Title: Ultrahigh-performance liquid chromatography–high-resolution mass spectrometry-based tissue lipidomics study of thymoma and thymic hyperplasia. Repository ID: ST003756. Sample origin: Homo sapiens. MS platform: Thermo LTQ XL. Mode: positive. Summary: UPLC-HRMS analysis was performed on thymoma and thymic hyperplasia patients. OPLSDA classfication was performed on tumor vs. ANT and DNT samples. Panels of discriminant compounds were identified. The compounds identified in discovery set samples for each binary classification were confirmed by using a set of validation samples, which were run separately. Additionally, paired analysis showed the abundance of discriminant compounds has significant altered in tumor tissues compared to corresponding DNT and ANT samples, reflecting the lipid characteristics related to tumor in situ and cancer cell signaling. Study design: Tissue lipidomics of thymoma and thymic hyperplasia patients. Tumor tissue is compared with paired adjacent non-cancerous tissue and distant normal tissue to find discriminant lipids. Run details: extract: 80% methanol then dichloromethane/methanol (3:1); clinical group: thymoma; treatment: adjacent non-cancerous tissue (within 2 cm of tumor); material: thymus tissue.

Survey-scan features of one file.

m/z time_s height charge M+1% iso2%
837.680 891 2.7e4 1 49 11
667.671 891 2.3e4 1 48 -
790.558 891 1.4e4 1 51 -
772.273 891 1.0e4 - - -
828.691 891 7.9e3 1 35 -
203.928 891 5.8e3 - - -
229.199 891 4.8e3 - - -
800.078 891 4.6e3 - - -
921.757 891 3.9e3 - - -
537.534 891 3.3e3 - - -
710.628 892 1.8e4 1 37 -
604.601 892 1.2e4 1 40 -
384.311 892 6.2e3 - - -
1031.968 892 5.9e3 1 94 -
853.655 892 5.1e3 - - -
384.382 892 4.7e3 - - -
384.386 892 4.2e3 - - -
726.623 892 4.1e3 - - -
401.410 892 3.8e3 - - -
194.118 892 3.8e3 - - -
769.693 892 3.5e3 - - -
765.576 892 3.5e3 - - -
741.642 892 3.4e3 - - -
682.597 893 4.0e4 1 42 -
708.612 893 3.0e4 1 42 -
693.686 893 2.5e4 1 52 -
630.617 893 1.7e4 - - -
736.643 893 1.4e4 - - -
886.664 893 1.1e4 - - -
734.627 893 8.6e3 1 48 -
780.670 893 8.3e3 - - -
752.639 893 8.0e3 - - -
339.333 893 5.9e3 - - -
273.494 893 5.5e3 - - -
671.612 893 4.8e3 - - -
387.356 893 4.7e3 - - -
573.445 893 4.4e3 - - -
911.732 893 4.0e3 - - -
283.019 893 4.0e3 - - -
947.773 893 3.8e3 - - -
1054.952 893 3.6e3 - - -
788.543 893 3.4e3 - - -
1019.643 893 3.3e3 - - -
283.283 893 3.2e3 - - -
198.146 894 1.3e4 - - -
764.638 894 1.3e4 - - -
767.658 894 6.3e3 - - -
429.367 894 6.0e3 - - -
657.584 894 5.9e3 - - -
151.035 894 5.8e3 - - -
902.744 894 5.6e3 - - -
426.320 894 4.1e3 - - -
339.338 894 4.1e3 - - -
774.270 894 4.0e3 1 61 -
224.957 894 3.4e3 - - -
259.966 894 3.3e3 - - -
300.202 894 3.2e3 - - -
920.753 895 5.9e3 - - -
664.455 895 5.9e3 - - -
966.475 895 4.4e3 - - -
760.645 895 3.4e3 - - -
964.898 896 2.7e4 1 67 24
384.377 896 5.1e3 - - -
429.385 896 4.9e3 - - -
445.399 896 4.6e3 - - -
956.792 896 3.5e3 - - -
808.665 896 3.3e3 - - -
331.340 896 3.3e3 - - -
384.336 897 1.9e4 - - -
802.632 897 1.7e4 1 53 -
338.333 897 1.1e4 - - -
870.693 897 8.0e3 1 52 -
737.647 897 7.2e3 - - -
773.274 897 6.6e3 - - -
946.770 897 5.1e3 - - -
755.657 897 4.4e3 - - -
136.061 898 4.1e3 - - -
488.393 898 3.9e3 - - -
117.102 898 3.8e3 - - -
906.258 899 1.8e4 1 63 76
598.576 899 1.3e4 1 42 -
834.676 899 5.7e3 - - -
800.713 899 3.2e3 - - -
812.696 900 3.0e4 - - -
338.328 900 1.0e4 - - -
793.674 900 4.5e3 - - -
861.737 900 4.0e3 - - -
455.420 900 3.9e3 - - -
256.264 900 3.5e3 - - -
593.597 900 3.2e3 - - -
620.633 901 4.4e4 1 37 8
907.778 901 7.4e3 - - -
919.915 901 6.6e3 1 63 -
665.690 901 5.8e3 - - -
910.749 901 5.7e3 - - -
618.532 901 3.7e3 - - -
792.574 901 3.4e3 - - -
684.202 901 3.4e3 - - -
328.285 901 3.2e3 - - -
205.075 902 1.9e4 - - -
